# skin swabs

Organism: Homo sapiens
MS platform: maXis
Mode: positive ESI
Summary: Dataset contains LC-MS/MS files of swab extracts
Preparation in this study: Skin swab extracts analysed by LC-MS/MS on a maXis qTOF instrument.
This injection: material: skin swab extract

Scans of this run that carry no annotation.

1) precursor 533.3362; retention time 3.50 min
m/z 119.0674 27%; 133.0821 100%; 147.0625 32%; 168.0703 26%; 177.1078 44%; 178.1154 29%; 185.1141 28%; 191.0892 37%; 221.1361 57%; 237.0751 52%; 261.1247 38%; 296.1104 24%; 349.1827 28%; 515.3376 32%; 519.2418 27%; 524.8329 26%; 525.3346 36%; 531.2828 24%.

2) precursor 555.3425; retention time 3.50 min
m/z 87.0413 14%; 89.0571 59%; 133.0848 100%; 166.0846 15%; 177.0814 12%; 177.1098 78%; 210.1135 17%; 221.1375 31%; 232.1252 17%; 309.1916 14%; 353.2221 13%; 538.3224 22%; 546.8403 99%; 547.3403 75%; 547.8414 20%; 549.3028 34%; 549.8201 24%; 555.3483 55%.

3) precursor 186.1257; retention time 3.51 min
m/z 127.0925 33%; 130.1192 22%; 133.0992 19%; 145.1008 53%; 153.0865 15%; 163.1134 52%; 164.1101 15%; 169.1136 20%; 177.1239 17%; 181.1244 16%; 186.1289 100%.

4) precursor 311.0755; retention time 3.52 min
m/z 99.0477 12%; 117.0665 10%; 156.0117 10%; 156.0762 18%; 185.1264 9%; 213.0757 9%; 218.0148 13%; 226.1894 8%; 231.1312 10%; 245.0994 12%; 250.1268 9%; 251.1313 15%; 277.0554 10%; 284.9374 9%; 295.1603 10%; 309.1850 14%; 309.2273 12%; 311.0783 100%.

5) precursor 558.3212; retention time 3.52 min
m/z 89.0573 30%; 133.0850 100%; 133.1086 12%; 134.0884 11%; 147.1019 13%; 177.1109 46%; 221.1373 18%; 265.1618 14%; 276.1579 12%; 309.1903 8%; 349.8437 9%; 397.2463 8%; 538.3185 10%; 546.8350 21%; 549.3220 19%; 555.1950 10%; 555.3636 14%; 556.3536 7%.

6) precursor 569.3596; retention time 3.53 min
m/z 89.0587 30%; 102.0661 11%; 124.0761 10%; 131.0667 12%; 133.0854 100%; 175.0943 20%; 177.1107 39%; 199.1241 17%; 221.1379 28%; 283.1771 13%; 296.6925 10%; 309.1876 9%; 361.7229 9%; 388.2561 10%; 560.3361 23%; 567.2844 23%; 567.3205 12%; 567.7915 9%.

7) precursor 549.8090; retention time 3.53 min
m/z 89.0579 57%; 113.0592 22%; 124.0811 30%; 131.0743 21%; 133.0827 100%; 177.1095 44%; 178.1165 22%; 200.1425 23%; 207.1210 26%; 228.1167 38%; 232.1441 24%; 237.0695 19%; 250.1375 23%; 265.1913 27%; 347.1469 20%; 508.9802 26%; 525.9896 23%; 548.1539 19%.

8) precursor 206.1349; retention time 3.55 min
m/z 95.0816 6%; 102.0517 4%; 116.0674 5%; 188.1295 12%; 206.1384 100%.

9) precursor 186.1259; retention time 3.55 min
m/z 93.0425 22%; 95.0846 24%; 114.9541 13%; 126.0510 8%; 127.0921 8%; 130.1214 17%; 139.1054 11%; 145.0995 58%; 163.1111 100%; 164.1046 22%; 164.1226 18%; 165.1167 16%; 168.0936 17%; 169.1301 21%; 181.1287 11%.

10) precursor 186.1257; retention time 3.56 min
m/z 77.0048 14%; 90.0374 12%; 97.0996 11%; 117.9736 9%; 127.0906 10%; 128.0952 11%; 139.1103 13%; 140.0746 11%; 145.1010 24%; 146.1058 7%; 163.1116 100%; 163.1384 8%; 164.1174 15%; 169.1223 9%; 179.9830 10%; 181.1228 16%; 182.1236 4%; 186.1296 63%.

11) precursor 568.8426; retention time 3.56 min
m/z 89.0619 18%; 103.0380 22%; 103.0737 26%; 131.0682 35%; 133.0822 100%; 177.1090 46%; 178.1165 18%; 221.1315 16%; 228.1925 15%; 265.1606 15%; 296.0485 16%; 327.1979 26%; 412.2068 19%; 487.2926 22%; 502.9910 16%; 509.2680 15%; 567.2948 34%; 568.8412 22%.

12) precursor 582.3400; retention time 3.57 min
m/z 89.0568 69%; 102.0619 9%; 103.0371 13%; 117.0889 18%; 131.0656 18%; 133.0847 100%; 144.0754 17%; 177.1105 74%; 178.1126 11%; 193.0496 15%; 221.1362 26%; 223.1494 11%; 243.1444 9%; 265.1611 14%; 309.1851 9%; 371.2221 13%; 441.2654 9%; 579.8489 20%.

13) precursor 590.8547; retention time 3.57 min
m/z 89.0578 46%; 117.0911 12%; 133.0841 100%; 163.0984 9%; 175.0975 17%; 177.1101 70%; 178.1163 9%; 221.1391 27%; 243.1559 10%; 265.1632 37%; 283.1735 9%; 353.2180 16%; 371.2344 9%; 441.2684 13%; 539.3495 11%; 582.3467 25%; 582.8426 11%; 589.3090 27%.

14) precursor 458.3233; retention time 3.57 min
m/z 103.0710 22%; 113.0932 25%; 121.1482 30%; 133.0866 25%; 145.0861 31%; 161.1228 41%; 175.1356 21%; 178.0535 28%; 225.1095 27%; 263.1824 27%; 264.1754 33%; 281.1719 28%; 285.1748 30%; 305.1466 25%; 365.2612 29%; 428.1583 37%; 441.3040 100%; 458.3211 74%.

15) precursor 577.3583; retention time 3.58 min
m/z 89.0581 100%; 103.0368 87%; 133.0858 65%; 157.0853 26%; 177.1091 68%; 189.1014 27%; 191.0887 47%; 193.0509 31%; 206.1363 30%; 316.6935 26%; 394.1983 25%; 401.2285 32%; 539.1232 23%; 552.8697 25%; 572.2974 27%; 574.7921 28%; 575.8347 23%; 577.3652 30%.

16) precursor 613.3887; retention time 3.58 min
m/z 89.0550 46%; 103.0758 30%; 109.0663 36%; 133.0875 78%; 149.0323 43%; 177.1103 30%; 199.0575 28%; 256.0880 32%; 494.8901 40%; 561.8593 31%; 568.2694 29%; 577.3621 33%; 596.3506 32%; 597.3525 31%; 605.3826 100%; 609.2751 31%; 610.3682 28%; 611.3019 32%.

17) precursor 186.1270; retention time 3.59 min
m/z 85.0470 12%; 100.0656 2%; 115.0515 18%; 117.9722 12%; 127.0887 29%; 145.1109 18%; 145.9209 7%; 151.9709 17%; 163.1132 49%; 166.1127 12%; 169.1248 10%; 186.1265 100%.

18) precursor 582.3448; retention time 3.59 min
m/z 89.0548 35%; 103.0354 23%; 117.0948 27%; 131.0608 26%; 133.0887 100%; 177.1093 87%; 219.1165 25%; 221.1396 65%; 265.1795 31%; 302.0446 25%; 309.1786 26%; 325.1277 32%; 353.2178 25%; 433.9586 27%; 516.8213 24%; 580.2985 33%; 580.3478 34%; 582.3528 34%.

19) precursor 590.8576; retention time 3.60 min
m/z 89.0572 81%; 103.0372 29%; 111.0428 33%; 117.0910 27%; 133.0857 100%; 177.1104 57%; 195.1177 23%; 208.0796 23%; 237.0735 25%; 242.1473 25%; 259.0772 22%; 265.1622 36%; 285.0041 25%; 307.1735 24%; 353.2167 23%; 389.2447 26%; 442.2628 24%; 536.1785 22%.

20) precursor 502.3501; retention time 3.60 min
m/z 89.0588 20%; 117.0861 23%; 161.1108 60%; 175.1349 27%; 177.1123 48%; 205.1436 21%; 219.1387 19%; 228.1290 22%; 235.1604 24%; 296.1758 35%; 312.2053 21%; 369.1352 19%; 370.9745 29%; 406.7527 28%; 485.3358 51%; 486.3192 21%; 500.2432 25%; 502.3548 100%.

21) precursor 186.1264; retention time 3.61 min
m/z 93.0338 20%; 99.0606 20%; 99.1259 3%; 103.0520 11%; 114.0863 16%; 127.0896 24%; 142.0782 19%; 143.9493 29%; 145.1051 42%; 146.1146 23%; 163.1094 100%; 163.9388 13%; 164.1127 10%; 182.1263 17%; 186.1297 47%.

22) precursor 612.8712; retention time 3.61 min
m/z 89.0577 78%; 113.0526 15%; 133.0846 100%; 155.0994 13%; 166.0880 16%; 175.0910 15%; 177.1105 89%; 191.0947 13%; 221.1427 16%; 295.6867 14%; 353.2173 16%; 371.2206 16%; 427.2451 13%; 547.3333 19%; 560.8537 13%; 610.3185 21%; 611.3228 28%; 612.8710 16%.

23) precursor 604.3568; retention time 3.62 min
m/z 89.0566 55%; 100.0453 12%; 133.0836 100%; 177.1084 59%; 178.1161 11%; 191.1242 13%; 193.0418 12%; 219.1259 20%; 221.1373 41%; 265.1586 18%; 337.0905 11%; 353.2089 10%; 405.2308 13%; 418.0498 14%; 446.2307 12%; 545.3362 10%; 589.1416 10%; 591.3635 12%.

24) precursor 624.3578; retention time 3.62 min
m/z 89.0570 32%; 133.0868 46%; 177.1116 46%; 193.0482 17%; 237.0759 17%; 266.1692 10%; 281.0966 29%; 311.9402 11%; 325.1299 17%; 353.2101 11%; 371.2296 13%; 540.0115 16%; 613.3812 15%; 615.3741 22%; 621.3930 14%; 621.9003 21%; 622.0273 100%; 622.3942 27%.

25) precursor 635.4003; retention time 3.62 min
m/z 89.0559 51%; 131.0703 27%; 133.0842 100%; 165.0995 13%; 177.1111 58%; 193.0500 18%; 203.1245 18%; 210.1096 22%; 221.1358 21%; 232.1220 14%; 252.1607 25%; 265.1632 12%; 275.1503 14%; 295.6852 17%; 309.1893 17%; 626.9049 16%; 633.8388 12%; 635.4069 33%.

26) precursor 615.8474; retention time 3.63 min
m/z 89.0796 19%; 103.0365 40%; 133.0846 100%; 177.1084 27%; 182.0221 18%; 205.1041 19%; 229.1346 25%; 265.1628 31%; 297.1853 20%; 320.1772 18%; 353.2108 40%; 432.2793 19%; 441.2958 21%; 497.1902 23%; 517.3353 18%; 563.1304 19%; 597.8499 21%; 613.8547 24%.

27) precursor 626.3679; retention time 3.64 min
m/z 87.0432 21%; 89.0561 37%; 133.0827 100%; 146.0968 15%; 175.1042 17%; 177.1108 91%; 199.1236 29%; 221.1376 54%; 263.1458 16%; 265.1605 41%; 383.0284 14%; 397.2307 13%; 485.2873 21%; 615.8629 26%; 617.3582 15%; 623.0499 21%; 624.3788 13%; 626.3621 37%.

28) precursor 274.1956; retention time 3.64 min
m/z 144.1415 18%; 165.0265 14%; 170.1142 26%; 188.1288 26%; 209.1466 14%; 214.1093 14%; 228.1794 4%; 229.1617 14%; 253.0988 12%; 274.1942 100%.

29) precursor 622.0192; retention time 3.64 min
m/z 89.0556 100%; 101.0567 37%; 133.0817 55%; 147.0649 68%; 171.1133 67%; 177.0989 39%; 178.1133 45%; 193.0567 38%; 221.1338 40%; 235.1132 79%; 269.9279 40%; 309.1841 44%; 371.1512 41%; 415.9758 74%; 540.0097 69%; 613.3833 35%; 616.6406 36%; 620.4174 68%.

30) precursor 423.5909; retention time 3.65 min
m/z 80.0531 30%; 89.0569 31%; 91.0563 34%; 108.9890 27%; 117.0896 25%; 133.0825 95%; 146.0952 22%; 173.0597 26%; 177.1125 100%; 181.0868 27%; 213.1248 20%; 215.1255 30%; 221.1443 23%; 222.1429 21%; 223.0613 27%; 341.2276 24%; 406.2662 21%; 420.8876 24%.

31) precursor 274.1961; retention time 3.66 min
m/z 93.0660 27%; 126.1262 19%; 144.1372 98%; 145.1399 26%; 151.0770 36%; 153.0847 24%; 170.1161 18%; 183.1702 28%; 188.1259 100%; 188.1508 24%; 189.1323 19%; 206.1395 26%; 214.1122 37%; 221.0535 24%; 251.0856 38%.

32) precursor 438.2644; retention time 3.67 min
m/z 89.0564 61%; 102.0683 15%; 103.0337 13%; 107.0717 14%; 124.0840 15%; 131.0877 12%; 133.0831 95%; 134.0872 14%; 146.0958 12%; 165.1185 15%; 177.1102 100%; 188.0956 20%; 221.1366 39%; 243.1457 21%; 265.1656 21%; 267.1784 13%; 274.1734 13%; 353.2192 14%.

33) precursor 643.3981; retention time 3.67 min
m/z 89.0627 30%; 89.0749 36%; 103.0351 26%; 131.0881 27%; 133.0815 100%; 177.1099 22%; 179.0005 26%; 235.1100 33%; 238.1608 29%; 277.0984 28%; 367.1985 29%; 440.0379 23%; 487.1551 30%; 525.3441 22%; 620.3566 30%; 635.3987 23%; 637.8738 30%; 641.8929 24%.

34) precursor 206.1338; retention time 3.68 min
m/z 165.1202 4%; 170.1130 6%; 188.1315 14%; 206.1357 100%.

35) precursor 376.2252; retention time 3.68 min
m/z 126.0890 7%; 145.9700 9%; 153.0899 6%; 170.1126 11%; 171.0947 7%; 185.0193 8%; 188.1253 100%; 189.0497 7%; 189.1293 32%; 206.1398 8%; 242.1701 7%; 246.1629 11%; 294.0553 6%; 311.8264 12%; 316.1903 6%; 358.2192 29%; 359.1329 7%; 374.1755 10%.

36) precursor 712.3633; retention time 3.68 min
m/z 89.0576 7%; 133.0761 6%; 134.0893 6%; 177.1134 6%; 193.0473 100%; 194.0565 14%; 195.0525 6%; 237.0739 38%; 260.1616 7%; 283.1740 7%; 325.1342 7%; 328.2391 6%; 369.1573 6%; 602.6780 7%; 638.2976 6%; 695.3496 16%; 696.3628 6%; 697.3525 10%.

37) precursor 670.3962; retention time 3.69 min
m/z 89.0589 41%; 102.0634 12%; 133.0833 100%; 134.0871 15%; 177.1098 59%; 193.0486 24%; 219.1200 12%; 221.1366 35%; 265.1600 21%; 281.0933 11%; 327.2280 13%; 397.2425 15%; 477.9894 13%; 529.3128 21%; 651.3187 11%; 667.8708 25%; 668.3477 35%; 668.3994 26%.

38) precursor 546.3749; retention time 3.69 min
m/z 89.0603 31%; 101.0582 34%; 124.9386 35%; 145.0800 44%; 154.0870 42%; 188.1217 31%; 205.1387 33%; 263.1888 32%; 310.1362 37%; 311.2176 33%; 337.1253 34%; 365.1224 35%; 415.2904 35%; 427.2911 51%; 480.2589 31%; 526.5140 32%; 529.3621 100%; 544.3801 32%.

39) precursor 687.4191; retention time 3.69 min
m/z 89.0587 52%; 102.0672 18%; 133.0852 100%; 134.0864 18%; 146.0935 18%; 177.1083 47%; 177.1355 18%; 178.1096 25%; 221.1411 24%; 245.9995 17%; 256.1524 16%; 265.1655 36%; 287.1490 17%; 307.1472 20%; 497.3076 18%; 525.3029 17%; 678.9216 43%; 679.9125 41%.

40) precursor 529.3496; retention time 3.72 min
m/z 81.0715 65%; 102.0678 56%; 103.0357 65%; 103.0753 89%; 131.0675 56%; 133.0655 64%; 133.0857 100%; 147.0937 60%; 160.1015 78%; 177.1150 62%; 187.1313 51%; 240.1615 72%; 265.1579 84%; 312.8768 51%; 450.9925 60%; 489.2762 75%; 522.4355 49%; 527.2849 54%.

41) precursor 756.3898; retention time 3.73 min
m/z 149.0290 4%; 177.1068 5%; 193.0478 43%; 237.0728 26%; 238.0790 4%; 264.0963 4%; 281.1005 4%; 325.1282 4%; 369.1485 5%; 413.1736 4%; 556.2941 4%; 677.3322 4%; 687.6055 4%; 739.3751 19%; 740.3704 5%; 753.4076 5%; 754.7935 4%; 756.3985 100%.

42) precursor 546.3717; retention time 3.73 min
m/z 87.0429 57%; 88.0460 100%; 147.1065 70%; 179.0153 61%; 205.1488 70%; 207.0980 61%; 287.1250 60%; 350.2218 71%; 445.1219 63%; 467.2480 66%; 505.8281 70%; 529.3497 87%; 530.2552 64%; 530.3649 79%; 538.5002 58%; 543.2561 57%; 543.3485 60%; 544.3644 84%.

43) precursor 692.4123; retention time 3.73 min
m/z 133.0842 100%; 177.1097 78%; 178.1143 26%; 228.1174 26%; 237.0690 24%; 243.1454 24%; 255.1798 21%; 262.1452 19%; 265.1641 26%; 277.0032 19%; 309.1905 32%; 371.0829 23%; 447.2296 24%; 450.7386 24%; 495.3128 28%; 601.2728 20%; 654.1666 21%; 689.9072 28%.

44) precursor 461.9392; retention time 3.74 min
m/z 89.0573 87%; 90.0537 24%; 91.0717 26%; 117.0476 26%; 120.0777 25%; 133.0833 100%; 139.0538 21%; 155.0933 23%; 177.1196 46%; 199.1233 21%; 221.1469 56%; 222.1439 17%; 227.1258 24%; 230.1532 16%; 271.0732 19%; 325.1637 21%; 415.2536 21%; 459.2836 27%.

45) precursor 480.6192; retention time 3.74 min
m/z 89.0582 69%; 90.0620 10%; 102.0676 16%; 103.0362 14%; 133.0837 100%; 133.1096 10%; 134.0830 12%; 154.0952 11%; 155.0955 37%; 177.1111 58%; 190.1225 9%; 199.1249 43%; 219.1066 10%; 221.1367 47%; 235.1276 12%; 243.1491 23%; 265.1582 14%; 283.1746 10%.

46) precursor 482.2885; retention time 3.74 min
m/z 89.0577 58%; 102.0636 9%; 103.0394 13%; 113.0589 8%; 117.0935 11%; 124.0801 10%; 131.0661 12%; 133.0842 100%; 146.0914 9%; 166.0869 8%; 173.0802 8%; 177.1120 73%; 188.1057 10%; 221.1354 42%; 243.1454 13%; 265.1613 21%; 317.7064 8%; 353.2221 14%.

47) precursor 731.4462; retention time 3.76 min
m/z 120.0723 19%; 133.0835 100%; 144.0736 20%; 161.1183 17%; 177.1095 30%; 232.0469 20%; 251.0073 19%; 256.1646 20%; 347.9847 19%; 379.1942 22%; 397.2401 20%; 522.8776 20%; 639.3615 19%; 657.6805 18%; 723.4413 19%; 723.9518 18%; 725.9550 18%; 731.4498 48%.

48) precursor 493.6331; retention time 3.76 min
m/z 87.0403 6%; 89.0579 73%; 95.0480 7%; 111.0730 7%; 124.0794 15%; 133.0835 100%; 134.0886 14%; 146.0948 8%; 155.0970 23%; 168.1016 8%; 177.1097 78%; 199.1237 26%; 219.1185 9%; 221.1364 39%; 243.1488 12%; 265.1619 15%; 309.1880 8%; 371.2264 7%.

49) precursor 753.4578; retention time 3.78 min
m/z 100.0470 28%; 131.0658 29%; 131.0754 35%; 133.0898 38%; 145.0457 32%; 178.8837 31%; 193.0484 27%; 199.1252 36%; 225.1369 34%; 239.0902 27%; 325.1215 29%; 349.7029 37%; 513.3140 44%; 598.8608 27%; 601.1307 33%; 627.3065 29%; 744.9679 32%; 753.4660 100%.

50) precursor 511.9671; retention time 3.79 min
m/z 89.0572 68%; 102.0668 12%; 131.0697 10%; 133.0837 100%; 155.0986 12%; 166.0896 10%; 177.1110 56%; 178.1146 7%; 199.1237 20%; 215.1243 9%; 221.1361 44%; 222.1446 9%; 243.1514 15%; 265.1591 18%; 309.1816 7%; 353.2156 10%; 441.2675 7%; 479.2783 8%.

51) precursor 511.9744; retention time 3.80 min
m/z 89.0575 43%; 102.0668 13%; 103.0356 15%; 117.0856 13%; 131.0659 13%; 133.0838 100%; 155.0973 12%; 176.1152 10%; 177.1089 43%; 199.1227 13%; 221.1377 24%; 243.1478 16%; 245.1367 10%; 265.1596 10%; 299.1784 9%; 320.1774 11%; 329.8680 11%; 489.2702 8%.

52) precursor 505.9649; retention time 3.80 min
m/z 87.0411 13%; 89.0569 34%; 102.0673 6%; 117.0808 7%; 124.0783 18%; 133.0829 100%; 134.0883 6%; 148.1620 7%; 161.1136 7%; 177.1097 47%; 178.1129 9%; 195.1218 10%; 221.1371 7%; 222.1389 11%; 244.1575 9%; 265.1710 9%; 266.1672 10%; 415.2610 8%.

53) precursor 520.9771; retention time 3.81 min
m/z 89.0578 68%; 103.0365 6%; 117.0879 9%; 131.0700 13%; 133.0846 89%; 134.0875 10%; 146.0955 8%; 155.0939 19%; 177.1095 100%; 178.1160 15%; 199.1250 20%; 221.1356 25%; 239.1428 9%; 265.1552 13%; 309.1973 7%; 353.2116 8%; 371.2263 9%; 460.2823 6%.

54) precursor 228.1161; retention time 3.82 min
m/z 110.0499 11%; 135.0808 13%; 151.0320 11%; 157.0636 7%; 158.0661 11%; 163.1467 10%; 184.1466 10%; 185.1678 10%; 201.1146 7%; 228.1180 100%.

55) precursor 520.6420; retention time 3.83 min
m/z 80.0515 12%; 89.0580 60%; 90.0596 12%; 124.0777 18%; 133.0824 100%; 134.0896 12%; 155.1007 14%; 177.1103 72%; 199.1239 20%; 221.1149 11%; 221.1384 57%; 237.0695 20%; 243.1494 16%; 296.1759 12%; 370.8772 14%; 441.2576 12%; 459.2737 12%; 461.2658 11%.

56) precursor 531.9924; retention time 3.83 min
m/z 75.0402 8%; 87.0419 19%; 89.0566 100%; 102.0662 19%; 103.0390 11%; 133.0829 72%; 134.0897 9%; 148.0676 9%; 175.0972 10%; 177.1124 63%; 199.1300 22%; 221.1347 29%; 228.1243 12%; 243.1478 18%; 265.1761 15%; 309.1962 13%; 516.2693 8%; 530.3410 12%.

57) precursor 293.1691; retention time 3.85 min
m/z 100.0739 22%; 128.1075 22%; 138.9913 15%; 164.1107 17%; 173.0887 28%; 173.1339 20%; 174.1444 22%; 203.0893 28%; 211.1442 18%; 229.1497 23%; 235.1321 22%; 247.1725 100%; 248.1707 35%; 249.1742 27%; 257.2033 15%; 275.1599 20%; 276.1299 15%; 291.0793 16%.

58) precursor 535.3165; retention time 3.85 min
m/z 89.0581 69%; 90.0594 11%; 102.0686 17%; 102.1173 11%; 117.0855 12%; 133.0835 100%; 155.0951 14%; 177.1118 61%; 199.1228 23%; 221.1375 34%; 243.1507 35%; 253.1338 9%; 265.1615 22%; 298.1666 10%; 331.9529 10%; 354.2295 12%; 360.6919 9%; 512.7562 9%.

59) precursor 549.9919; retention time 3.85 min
m/z 87.0413 17%; 89.0580 71%; 102.0639 10%; 124.0795 20%; 131.0677 9%; 133.0844 72%; 134.0858 13%; 155.0975 14%; 175.0945 10%; 177.1109 100%; 178.1114 13%; 199.1264 26%; 221.1374 60%; 243.1521 16%; 265.1617 13%; 327.2023 10%; 353.2148 9%; 441.2656 10%.

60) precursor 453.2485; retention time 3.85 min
m/z 100.0354 15%; 133.0822 25%; 172.0280 12%; 177.1114 22%; 193.0485 100%; 194.0534 15%; 221.0413 12%; 222.1218 13%; 235.1465 11%; 237.0897 14%; 249.1083 25%; 269.0759 12%; 284.7970 14%; 306.1338 17%; 353.2223 16%; 376.1260 12%; 413.7137 20%; 437.1674 14%.
